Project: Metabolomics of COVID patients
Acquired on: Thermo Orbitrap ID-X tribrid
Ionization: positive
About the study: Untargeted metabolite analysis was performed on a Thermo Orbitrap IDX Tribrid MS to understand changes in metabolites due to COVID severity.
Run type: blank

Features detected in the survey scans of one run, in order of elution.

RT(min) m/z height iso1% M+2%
1.15 121.0650 1.1e6 - -
1.16 146.9376 1.0e6 - -
1.17 89.9401 1.3e6 - -
1.17 79.0215 7.1e5 - -
1.17 179.0639 4.0e5 - -
1.17 199.1807 1.9e6 - -
1.17 158.0966 1.4e6 - -
1.18 121.0650 1.0e6 - -
1.19 107.0494 1.2e6 - -
1.20 120.9432 1.6e6 - -
1.20 79.0215 6.8e5 - -
1.20 74.9531 5.4e5 - -
1.23 121.0650 1.1e6 - -
1.23 91.0545 6.2e5 - -
1.24 90.9480 1.9e6 - -
1.25 107.9507 2.4e6 - -
1.25 89.9402 1.2e6 - -
1.27 117.9350 2.9e6 - -
1.27 116.9664 5.6e5 - -
1.27 76.9535 5.7e5 - -
1.28 146.9377 9.4e5 - -
1.28 79.0215 7.2e5 - -
1.30 158.0966 1.4e6 - -
1.32 90.9480 1.8e6 - -
1.32 120.9432 1.5e6 - -
1.32 135.0807 8.1e5 - -
1.32 166.9487 2.3e5 - -
1.33 117.9351 2.8e6 - -
1.34 88.0760 7.3e5 - -
1.36 90.9480 1.9e6 - -
1.36 120.9432 1.5e6 - -
1.36 146.9377 9.9e5 2 -
1.36 107.9507 2.4e6 - -
1.36 130.9654 1.9e6 - -
1.36 89.9401 1.3e6 - -
1.36 74.0967 1.0e6 - -
1.36 121.0650 9.6e5 - -
1.36 122.9386 6.5e5 - -
1.36 74.9531 5.9e5 - -
1.37 131.0857 1.3e6 - -
